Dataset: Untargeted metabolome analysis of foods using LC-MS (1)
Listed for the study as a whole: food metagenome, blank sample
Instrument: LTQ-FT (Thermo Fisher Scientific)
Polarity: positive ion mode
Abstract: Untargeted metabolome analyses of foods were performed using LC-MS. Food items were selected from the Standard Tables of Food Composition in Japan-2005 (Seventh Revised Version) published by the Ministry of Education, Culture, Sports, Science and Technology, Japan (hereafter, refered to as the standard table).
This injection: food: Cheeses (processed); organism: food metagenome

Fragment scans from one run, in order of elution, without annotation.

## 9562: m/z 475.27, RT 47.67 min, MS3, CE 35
[
326.1276;100
227.0795;50
249.0565;11
457.1909;6
199.0919;6
298.0409;5
378.2154;3
308.3214;3
]

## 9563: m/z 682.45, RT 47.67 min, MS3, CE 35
[
654.4608;100
583.3920;62
665.3984;34
455.2753;23
552.2355;18
664.3908;16
524.1931;9
566.1908;9
342.2117;8
554.4067;7
637.5010;7
567.2994;6
427.4493;5
638.4183;5
]

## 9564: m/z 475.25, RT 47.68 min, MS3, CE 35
[
326.1376;100
227.1051;68
199.1256;14
249.2137;12
457.2875;5
388.3394;4
]

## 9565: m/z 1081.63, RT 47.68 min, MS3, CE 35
[
1053.7711;100
1063.5828;71
1064.6956;20
952.5408;15
682.5148;11
795.4831;10
812.8518;10
890.7339;9
908.3867;9
794.5962;8
891.5935;8
925.2755;7
1053.1284;7
907.4282;7
]

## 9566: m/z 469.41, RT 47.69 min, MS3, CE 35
[
452.3838;100
304.2883;37
322.2974;36
305.2109;10
433.3461;9
276.1135;8
244.0649;6
259.2771;6
287.2018;5
410.3072;5
313.3862;3
]

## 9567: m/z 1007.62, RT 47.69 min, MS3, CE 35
[
908.4788;100
583.4872;70
989.6697;53
979.7423;44
809.5630;33
990.5710;29
879.6698;21
455.4019;17
781.5452;17
682.3788;12
666.3922;11
360.3809;10
972.5627;10
890.4110;9
]

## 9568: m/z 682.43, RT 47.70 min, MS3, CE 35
[
654.4810;100
583.3810;63
665.3748;28
552.2729;20
664.3947;17
455.2350;16
554.4462;13
524.2513;8
566.3978;7
567.4504;7
638.5050;5
565.6180;5
486.3599;5
342.3578;4
]

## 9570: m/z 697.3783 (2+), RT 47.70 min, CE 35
[
1081.6201;100
614.8912;50
469.3565;44
1063.6312;44
541.4054;36
313.2294;30
532.4667;29
582.4446;17
1210.7767;16
908.5639;15
600.8654;15
679.7281;14
1082.8027;14
925.6027;12
]

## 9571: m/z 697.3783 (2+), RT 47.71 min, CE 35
[
1081.6705;100
469.3564;64
541.4807;57
615.0377;52
1063.6265;41
1082.6810;41
532.5729;36
313.1646;31
1064.6775;24
582.4938;22
925.3743;22
908.4175;22
583.4552;21
794.4948;20
]

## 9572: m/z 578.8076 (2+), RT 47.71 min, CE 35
[
682.5286;100
475.2554;50
1007.6485;29
504.2843;15
554.3686;9
603.3884;8
908.6614;7
]

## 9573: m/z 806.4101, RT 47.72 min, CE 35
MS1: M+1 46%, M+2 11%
[
641.3994;100
491.2677;66
638.3094;36
613.4456;12
735.4479;11
473.2766;10
326.1570;9
542.2987;8
623.4644;6
788.5078;6
471.2700;6
445.2690;5
499.1249;5
298.1833;4
]

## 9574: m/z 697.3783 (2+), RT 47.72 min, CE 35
[
1081.6519;100
615.1198;72
1082.6345;70
469.2982;64
541.6287;53
1063.6482;39
313.1672;33
532.9268;29
1064.6631;26
908.4150;22
925.4413;22
582.5446;20
794.6275;19
583.5421;18
]

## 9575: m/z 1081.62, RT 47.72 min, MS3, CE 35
[
1053.7175;100
1063.6123;93
794.4999;35
1064.6155;26
908.4359;25
1035.7456;20
925.3932;19
891.5410;15
795.3829;15
497.4193;14
952.6533;11
778.4435;11
812.3121;10
663.4031;10
]

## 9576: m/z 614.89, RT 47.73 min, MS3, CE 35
[
541.5061;100
606.4349;83
597.4195;58
600.8973;27
550.0621;23
532.6801;19
592.5247;17
584.5417;13
486.8229;12
558.2291;11
548.7349;9
479.5397;9
604.2792;8
599.2411;8
]

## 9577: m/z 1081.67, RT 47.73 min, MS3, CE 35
[
1063.5967;100
1053.6219;56
908.2277;24
853.6722;19
794.3486;14
952.5594;12
740.4125;10
1035.4839;9
1046.2584;9
795.3505;9
1064.5110;9
696.2518;8
699.4719;8
583.2714;8
]

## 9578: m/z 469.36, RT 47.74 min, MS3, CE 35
[
452.4239;100
304.2650;58
322.2988;37
451.5273;23
286.9716;17
259.0811;16
433.2515;13
276.1115;11
245.1360;7
156.9504;6
217.3089;5
453.4912;5
244.2369;4
305.0945;4
]

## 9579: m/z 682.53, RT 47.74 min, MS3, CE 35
[
654.4622;100
583.3914;89
455.3348;27
665.4875;24
552.2829;20
664.4108;14
524.3580;9
638.6422;9
554.4421;9
342.2232;7
585.3376;6
566.3545;6
427.3806;5
567.3952;5
]

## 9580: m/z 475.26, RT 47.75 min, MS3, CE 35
[
326.0859;100
227.0579;44
457.4459;10
249.0311;8
199.2284;8
378.1942;3
]

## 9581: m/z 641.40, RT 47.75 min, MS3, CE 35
[
613.1019;100
524.4051;93
623.3851;75
496.1918;51
396.8797;50
382.1526;42
453.3970;42
471.4243;40
542.4647;36
326.3291;33
235.0765;25
570.0067;17
370.4967;17
369.7225;15
]

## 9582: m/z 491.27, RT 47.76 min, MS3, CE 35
[
326.2422;100
227.1202;32
265.2778;26
374.0140;13
199.0210;11
217.2628;5
298.0966;3
]

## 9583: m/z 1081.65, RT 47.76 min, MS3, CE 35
[
1063.7289;100
1053.6130;75
1064.6968;27
794.4307;19
908.4945;17
925.3104;13
834.6229;13
653.4577;10
891.2960;9
1046.6472;9
567.2953;8
442.4002;8
812.3629;8
795.3712;7
]

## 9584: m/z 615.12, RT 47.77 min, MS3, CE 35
[
597.3985;100
601.0580;53
558.6636;36
565.5093;34
541.2267;26
550.5285;19
244.0577;18
606.8556;15
518.0351;14
598.5660;13
612.9338;13
488.9274;10
567.2628;9
427.8763;9
]

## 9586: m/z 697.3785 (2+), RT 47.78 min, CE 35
[
1081.6592;100
469.4288;49
541.3510;44
1063.6228;38
614.8676;36
532.4595;24
313.2493;23
925.4702;20
908.5329;17
794.4734;15
582.4601;14
1052.5966;12
583.4374;12
679.8118;11
]

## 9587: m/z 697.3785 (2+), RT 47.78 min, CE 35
[
1081.6514;100
541.4821;73
469.3214;66
614.9274;63
1082.6481;51
313.2378;45
532.5557;38
1063.6267;36
1064.6232;30
582.5128;28
925.5750;28
908.4222;26
794.3965;24
583.6429;23
]

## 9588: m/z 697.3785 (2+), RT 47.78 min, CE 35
[
1081.6326;100
1082.6562;63
541.5837;57
615.5755;54
469.3860;50
1063.7163;36
313.2480;29
908.3992;28
1064.5942;28
614.8935;26
582.4860;24
583.5722;23
532.4769;22
925.4153;22
]

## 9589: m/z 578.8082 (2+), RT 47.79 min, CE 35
[
682.4498;100
475.2524;62
1007.5623;32
683.5229;19
504.3456;17
554.4323;10
603.3483;9
1008.5991;9
908.4844;7
476.3638;4
]

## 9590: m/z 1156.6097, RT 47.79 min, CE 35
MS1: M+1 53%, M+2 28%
[
1007.5603;100
682.4219;82
583.3872;18
908.5128;15
654.4934;13
1057.5170;10
960.5270;8
1138.6051;7
603.3990;6
455.3218;5
665.2939;4
989.5280;3
554.4156;3
]

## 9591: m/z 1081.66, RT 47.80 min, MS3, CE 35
[
1053.6970;100
1063.6118;66
1064.6117;32
908.6669;19
681.2144;17
682.4131;14
1039.4872;14
795.1201;13
520.4688;13
812.5697;11
626.2119;11
925.5437;10
952.8164;10
890.7422;10
]

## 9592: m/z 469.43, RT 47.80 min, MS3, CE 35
[
452.3389;100
304.3174;50
322.1722;36
433.3005;28
217.2593;8
259.2387;8
305.2588;8
276.1747;5
450.9096;5
349.0958;4
287.0511;4
313.1431;4
417.4734;4
]

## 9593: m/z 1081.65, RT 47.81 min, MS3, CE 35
[
1053.6644;100
1063.6230;98
1064.6827;55
794.4731;30
908.3562;23
1046.3938;14
1039.6765;14
963.0784;13
873.2952;12
740.6771;12
925.4030;11
838.8219;10
535.2394;10
795.6442;10
]

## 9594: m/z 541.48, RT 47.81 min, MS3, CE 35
[
532.8229;100
484.7801;94
527.4450;53
485.5125;51
524.1208;30
427.3658;27
510.7609;25
533.6298;24
471.1418;21
522.1453;21
491.9417;21
270.2754;18
232.5598;16
437.9139;14
]

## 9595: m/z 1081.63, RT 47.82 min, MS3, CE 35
[
1063.6863;100
1053.6887;58
908.3700;34
584.3374;26
795.4001;25
794.5636;23
665.3879;18
653.3311;18
1064.7754;15
681.2493;14
1035.7040;11
454.4494;11
762.3851;10
637.5417;10
]

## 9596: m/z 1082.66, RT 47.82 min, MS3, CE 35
[
1054.5638;100
1064.6869;63
794.8420;23
1065.7197;21
1053.7111;18
767.4357;15
909.7622;13
1063.9076;11
1047.3928;11
795.9107;9
925.5262;8
875.0188;8
952.8206;8
926.7482;7
]

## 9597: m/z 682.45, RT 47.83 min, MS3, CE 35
[
654.4430;100
583.3736;62
665.3708;29
455.2726;27
552.2648;22
664.5679;18
554.4236;9
427.4001;8
524.2554;8
566.4323;8
342.3077;8
637.4464;8
567.3846;7
585.4224;6
]

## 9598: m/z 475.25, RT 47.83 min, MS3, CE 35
[
326.2235;100
227.0634;61
249.0195;19
457.2566;13
199.1515;8
298.1216;3
]

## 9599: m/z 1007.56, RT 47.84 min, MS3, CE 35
[
908.5189;100
583.4817;79
989.5972;77
979.6615;60
809.5200;42
990.6464;42
455.3967;29
682.4377;20
781.4121;16
891.7631;14
766.1304;11
791.4998;11
892.8164;10
566.3881;9
]

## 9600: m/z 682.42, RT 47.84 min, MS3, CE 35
[
654.4744;100
583.4167;84
665.5467;31
455.2289;28
552.2642;20
638.4905;17
664.5267;16
554.2300;14
524.2220;13
566.2773;12
342.1534;10
637.5461;7
486.5392;5
473.4106;5
]

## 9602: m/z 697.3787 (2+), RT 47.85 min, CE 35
[
1081.6256;100
615.0441;71
469.3094;61
541.4665;51
1063.5874;44
1082.7089;42
532.5615;33
313.2428;30
925.4529;25
582.3936;24
908.4299;22
1064.6902;20
583.5207;17
795.4711;16
]

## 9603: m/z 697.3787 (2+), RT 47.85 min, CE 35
[
1081.6736;100
615.0842;63
1082.6671;56
469.3505;47
313.1454;38
1063.6587;36
532.6048;35
541.3373;33
1064.7195;30
542.0702;29
925.5127;23
908.5591;22
582.5490;21
583.5632;20
]

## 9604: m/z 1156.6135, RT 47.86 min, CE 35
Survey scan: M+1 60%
[
1007.6476;100
682.4879;82
583.3687;19
908.4694;14
654.4294;13
1057.5598;11
960.4861;9
1138.5322;7
455.4351;6
811.3997;5
475.2875;4
665.4758;4
554.4584;4
979.6552;3
]

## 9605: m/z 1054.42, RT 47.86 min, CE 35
[
1036.1383;100
1037.1145;78
878.5936;70
935.2089;67
940.7158;55
635.4608;53
931.5670;53
742.6630;49
939.7489;47
906.7531;47
799.5316;45
739.3560;42
941.7100;35
383.7243;34
]

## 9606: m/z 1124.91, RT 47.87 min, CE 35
[
1071.5181;100
1015.5052;94
868.7361;62
1081.6716;56
1108.9436;54
695.8878;46
952.6398;45
860.6461;45
1079.9486;44
866.4543;42
1054.3059;36
692.6427;35
1043.7632;33
1016.6597;33
]

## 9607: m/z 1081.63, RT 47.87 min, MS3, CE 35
[
1063.5623;100
1053.7354;83
1064.5847;29
795.5166;26
952.5823;21
925.4388;20
794.5171;17
1046.7139;17
714.3142;13
567.3167;12
891.7227;11
778.7755;11
590.6174;11
1035.8120;10
]

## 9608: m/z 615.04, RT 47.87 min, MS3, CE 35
[
601.1392;100
558.5082;70
597.5940;57
607.1954;32
541.4805;32
532.2907;28
606.5051;25
565.5923;22
551.0718;21
497.4797;17
550.3884;15
605.8644;15
433.4221;11
602.2188;10
]

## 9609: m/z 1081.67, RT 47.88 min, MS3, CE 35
[
1053.6246;100
1063.7292;96
1064.6030;45
794.4771;34
908.5189;22
778.3444;20
1035.7850;17
891.3751;17
812.4304;14
497.5027;13
471.0660;13
740.4594;12
925.2178;11
795.5243;8
]

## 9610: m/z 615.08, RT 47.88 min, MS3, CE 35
[
597.3145;100
558.3467;65
606.4997;54
592.7477;43
600.8528;42
541.8295;42
598.3444;30
533.0215;24
544.1718;23
565.5548;20
559.0178;18
531.9156;18
500.9825;17
509.3632;15
]

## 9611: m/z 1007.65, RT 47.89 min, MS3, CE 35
[
583.4697;100
908.5271;90
809.4602;77
979.6270;70
990.4407;57
989.5742;48
455.3653;21
682.4736;18
791.6748;15
427.2195;14
910.7091;13
891.5874;12
532.6016;11
437.1208;10
]

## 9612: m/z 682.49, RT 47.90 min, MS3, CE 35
[
654.5378;100
583.4097;59
665.5233;26
455.3844;21
554.4025;16
664.5283;13
552.3548;8
524.2550;7
453.2241;7
427.4017;6
342.2049;6
638.6520;6
585.3132;6
441.2169;4
]

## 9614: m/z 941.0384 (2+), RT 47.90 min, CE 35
[
882.7877;100
826.2338;52
1440.9088;30
1151.8088;26
730.6678;23
1460.9805;16
1094.7179;16
1152.7820;15
1442.0341;14
1264.8528;13
898.6865;13
1139.7598;11
1462.0577;10
441.3054;8
]

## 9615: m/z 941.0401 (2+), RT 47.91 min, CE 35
[
882.5625;100
1151.7444;47
825.9841;47
1440.8535;37
1461.0001;28
1094.7227;18
731.0402;15
873.8672;15
1139.7568;14
898.6732;13
1264.8953;12
730.3812;12
787.5456;11
868.4968;11
]

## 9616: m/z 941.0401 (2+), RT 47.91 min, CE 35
[
882.8035;100
826.2900;60
1151.7942;28
1440.8110;22
731.2158;20
883.6841;19
1152.8125;19
1441.8514;16
1461.9403;12
730.3614;12
898.6529;12
1460.9392;11
873.9470;10
1094.7896;9
]

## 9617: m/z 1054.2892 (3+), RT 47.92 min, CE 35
[
1968.1632;100
1992.4324;86
1973.2742;74
1819.9457;66
1964.4431;50
1883.4342;50
1966.3793;47
1970.9117;41
1977.1462;39
1996.3361;39
1999.8049;38
1990.3212;37
1933.7062;32
1981.6166;31
]

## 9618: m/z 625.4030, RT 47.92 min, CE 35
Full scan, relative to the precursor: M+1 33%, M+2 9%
[
512.4031;100
494.3878;14
271.1891;6
253.1591;4
607.5305;4
384.3469;3
]

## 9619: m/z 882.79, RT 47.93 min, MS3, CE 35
[
868.6148;100
826.2974;69
732.0874;66
818.5273;38
719.6115;29
784.3312;27
860.2906;27
865.1351;25
861.5524;22
806.1586;21
809.4069;20
735.7770;19
711.3627;18
804.0703;16
]

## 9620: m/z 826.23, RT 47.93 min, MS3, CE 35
[
811.9935;100
711.3320;95
675.4405;90
728.2985;86
761.6066;61
631.2253;58
803.5469;54
666.7288;52
752.9376;52
727.1404;50
817.2630;48
691.0566;45
720.7835;44
663.2750;38
]

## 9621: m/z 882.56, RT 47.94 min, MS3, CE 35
[
826.0656;100
817.7968;87
868.5325;71
784.7526;61
744.5966;53
805.7924;52
732.0733;44
625.2865;38
719.6447;35
737.1331;28
711.6750;24
756.3913;22
753.9620;21
776.8682;21
]

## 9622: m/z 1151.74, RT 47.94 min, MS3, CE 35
[
1052.7393;100
1133.6639;50
1134.7858;47
1034.7288;39
1006.6549;19
904.6229;13
876.6071;12
666.4767;12
989.9730;11
881.7910;11
694.4482;10
711.5398;8
742.3754;7
898.6785;7
]

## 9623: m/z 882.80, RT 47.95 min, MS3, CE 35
[
869.1092;100
818.0823;83
826.7111;73
672.5639;66
744.3574;59
868.3635;43
719.6068;43
732.1636;39
792.6193;38
644.0900;32
818.7932;31
777.6362;29
421.1697;29
784.7309;28
]

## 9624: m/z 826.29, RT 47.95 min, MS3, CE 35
[
812.4369;100
728.4161;72
804.2767;29
817.0010;26
760.6760;24
720.4971;24
817.6331;21
643.6900;20
698.1821;19
777.3044;18
640.5532;18
761.3776;18
695.1733;17
767.7663;17
]

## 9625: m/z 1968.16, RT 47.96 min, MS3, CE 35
[
1947.9290;100
1920.8979;91
1894.9341;89
1964.7405;85
1896.4983;48
1870.5779;43
1958.5725;37
1814.7263;25
1843.3362;24
1946.6853;22
1871.5364;21
1928.9016;20
1886.5728;19
1918.6938;18
]

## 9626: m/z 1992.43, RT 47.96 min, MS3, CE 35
[
1990.3835;100
1930.7683;62
1988.8599;57
1965.4080;56
1975.4929;43
1973.2117;41
1883.3308;35
1958.7625;27
1971.9575;22
1960.8777;21
1953.7722;20
1985.1729;16
1978.6663;14
1901.5310;12
]

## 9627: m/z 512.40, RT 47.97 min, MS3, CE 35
[
174.9836;100
271.1427;96
494.5295;71
452.3763;57
158.0835;26
470.3566;20
253.1184;17
228.2475;16
495.3969;14
288.2268;11
156.0368;11
424.6322;11
338.0198;8
367.4337;8
]

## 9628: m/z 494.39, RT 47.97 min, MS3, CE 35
[
466.4599;100
227.9780;15
452.3820;5
433.8310;5
183.2672;5
449.6460;4
426.8164;4
]

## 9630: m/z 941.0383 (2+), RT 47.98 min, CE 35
[
882.7986;100
826.2300;61
1151.7827;33
1440.8295;27
731.2125;21
1152.7563;20
730.3326;17
1460.9543;17
1441.8234;16
1094.7288;14
898.6609;14
1264.8203;13
1461.9277;11
868.7438;9
]

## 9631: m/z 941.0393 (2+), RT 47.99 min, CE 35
[
882.5781;100
826.0776;59
1151.7478;47
1440.8147;41
1460.9510;24
1094.8586;20
898.6499;19
731.2164;17
730.3891;16
1265.0386;15
883.2774;14
1139.6743;13
983.5212;11
923.4208;10
]

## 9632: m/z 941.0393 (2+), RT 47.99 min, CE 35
[
882.8723;100
826.2849;49
1151.7640;33
730.6092;26
1440.8287;23
883.6459;23
1441.9146;23
1152.8448;20
1460.9277;16
1461.9481;13
731.4995;13
1094.8448;12
1264.8440;12
1139.7209;12
]

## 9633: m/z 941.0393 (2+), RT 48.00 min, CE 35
[
883.0422;100
883.7089;78
826.6791;76
1152.8156;38
1441.8969;35
731.5009;31
1151.7404;21
1461.9745;18
1442.7457;17
730.4779;17
1153.8000;16
1440.9818;15
732.2962;14
1140.7192;12
]

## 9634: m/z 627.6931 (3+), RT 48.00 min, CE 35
[
826.1998;100
588.8445;95
882.7629;90
721.1097;16
551.2274;10
579.5193;4
]

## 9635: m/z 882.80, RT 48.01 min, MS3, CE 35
[
868.7619;100
818.9138;75
826.5157;61
873.3581;56
732.6562;55
797.3578;53
819.7951;51
859.7358;50
818.1091;50
756.6190;48
727.7346;48
720.2923;43
811.5538;43
785.0673;43
]

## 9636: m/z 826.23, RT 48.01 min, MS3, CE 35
[
812.2603;100
728.1024;78
808.5638;61
803.8397;54
676.0787;33
761.4149;27
664.0823;25
817.6658;21
770.1161;21
705.4963;20
595.2064;19
695.7495;18
771.1592;18
786.6449;18
]

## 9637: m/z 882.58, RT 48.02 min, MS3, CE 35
[
868.6809;100
672.5618;41
784.4783;41
825.8611;28
728.0153;26
832.9089;25
732.0657;23
744.3161;19
754.0731;18
809.3115;18
719.5660;17
818.0499;16
755.3100;15
711.2667;14
]

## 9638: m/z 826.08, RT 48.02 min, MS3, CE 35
[
727.8812;100
675.6213;70
812.0135;53
631.2758;34
719.4482;33
803.3989;33
749.1105;30
615.7499;27
804.1556;20
680.7631;19
418.9055;19
599.4414;16
808.1645;16
668.5927;15
]

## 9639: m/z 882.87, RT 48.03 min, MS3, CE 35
[
869.0358;100
860.1009;56
826.6099;50
719.4927;39
776.5434;38
833.5419;29
818.6690;28
785.2149;26
654.5317;19
672.2158;15
616.5587;15
754.6072;15
860.7546;14
756.0079;14
]

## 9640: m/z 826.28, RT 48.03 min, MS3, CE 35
[
812.3685;100
698.2106;32
664.4732;30
728.1518;29
704.1328;21
728.9101;19
769.4700;18
736.4308;17
762.0475;17
631.2354;17
797.8243;15
744.6883;14
458.4252;14
711.5479;12
]

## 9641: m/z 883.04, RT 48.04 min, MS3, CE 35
[
869.0807;100
818.4565;57
728.4686;47
785.2929;41
732.7535;40
874.4667;34
720.5976;33
869.7950;27
672.8233;26
324.1814;24
745.4068;21
865.3344;20
787.6212;20
719.6771;20
]

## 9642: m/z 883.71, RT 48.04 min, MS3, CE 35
[
869.4212;100
785.2390;58
728.5447;33
755.1871;29
865.5703;24
860.3196;23
745.3873;21
826.8813;20
625.3526;18
672.7521;17
669.2095;17
812.2722;16
683.4100;15
616.2788;14
]

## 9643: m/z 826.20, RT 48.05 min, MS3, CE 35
[
812.2938;100
817.1707;75
728.1385;64
675.4901;59
803.2591;33
719.9761;24
804.2758;23
711.6025;21
631.2370;19
740.9326;18
786.5167;18
676.3214;18
770.2341;17
671.3466;17
]

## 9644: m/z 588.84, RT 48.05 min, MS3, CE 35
[
551.1521;100
513.5406;43
542.0981;24
515.1258;13
461.5229;10
554.2080;8
489.2927;6
543.1243;6
583.7748;5
507.3699;4
481.6105;4
]

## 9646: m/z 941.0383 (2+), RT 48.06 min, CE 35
[
882.7711;100
1151.7974;35
825.9792;34
826.6326;26
1460.9977;21
731.3804;20
1440.7826;19
1152.8779;16
1094.8105;15
730.4127;14
1441.8512;12
1870.3700;12
898.6829;11
1139.6877;10
]

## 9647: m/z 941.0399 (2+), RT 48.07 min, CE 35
[
882.4949;100
826.0294;58
1151.7944;39
1440.7780;31
1460.9388;25
731.0582;23
1094.7556;16
1139.7041;15
730.3082;14
883.1405;13
1264.7444;12
898.6777;11
873.8355;9
983.5600;7
]

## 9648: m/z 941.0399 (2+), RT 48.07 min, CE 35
[
882.8632;100
826.3172;62
1151.8218;36
883.6242;29
1152.8334;28
1441.8984;25
1440.7693;24
731.4330;21
1461.0123;18
1462.0037;15
730.4920;15
1094.7928;14
827.1449;13
898.5848;13
]

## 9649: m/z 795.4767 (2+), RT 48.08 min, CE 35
[
1131.7778;100
1341.8463;54
736.9737;47
671.3464;33
727.8483;24
1151.7764;23
680.3705;20
1094.6785;19
830.5504;17
898.6089;16
1149.8042;15
674.3229;12
478.2380;12
614.9161;11
]

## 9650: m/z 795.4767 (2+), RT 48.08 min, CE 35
[
1131.6827;100
737.1825;75
671.5450;68
1341.8615;55
1132.7340;52
728.0002;48
1342.8384;30
1094.6746;27
1151.7994;25
615.0628;22
898.7183;22
830.5943;21
441.2689;21
1149.7550;20
]

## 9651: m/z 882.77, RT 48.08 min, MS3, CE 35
[
719.9567;100
868.6690;90
784.8094;87
744.3289;74
732.6707;57
804.5744;47
819.0773;42
754.4402;37
746.7508;33
824.3297;33
826.0242;31
683.7620;27
776.1122;27
728.5197;25
]

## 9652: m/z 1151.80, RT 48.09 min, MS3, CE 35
[
1133.8174;100
1134.8669;89
1052.8074;77
1034.6553;44
1006.5646;44
876.6218;22
921.8896;21
711.3580;19
904.6378;18
441.4055;17
1035.8914;13
989.5485;13
1017.5864;13
635.5020;12
]

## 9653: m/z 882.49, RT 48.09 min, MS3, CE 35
[
868.5543;100
784.5087;43
732.0676;32
818.3857;30
735.9139;26
727.8224;24
826.1253;23
864.7812;23
625.3412;22
737.1992;14
730.5408;13
800.6863;12
615.7137;12
744.2225;12
]

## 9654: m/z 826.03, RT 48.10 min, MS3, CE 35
[
675.5600;100
812.0562;75
817.0441;56
699.5395;47
719.5932;39
802.8964;33
523.6515;30
728.0493;28
726.3397;25
631.0384;22
614.8288;22
730.4788;21
817.6911;19
617.4736;19
]

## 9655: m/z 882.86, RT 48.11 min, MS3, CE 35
[
868.9045;100
784.8527;78
818.1636;61
672.7562;52
719.7469;49
873.6773;40
711.4993;35
865.1793;33
728.5233;31
826.9861;28
421.1987;27
860.4924;27
776.6510;26
811.8848;25
]

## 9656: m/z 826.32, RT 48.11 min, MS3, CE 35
[
812.1188;100
675.6955;89
727.9932;66
761.6891;49
719.6352;47
803.8641;46
698.0645;34
769.6929;33
817.5807;32
671.8703;29
776.5654;25
615.9716;23
631.1770;22
410.2763;21
]

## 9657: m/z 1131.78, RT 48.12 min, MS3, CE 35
[
1103.7841;100
]

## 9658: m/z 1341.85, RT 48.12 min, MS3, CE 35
[
1313.8615;100
1131.9128;6
1228.9442;5
1323.6281;3
]
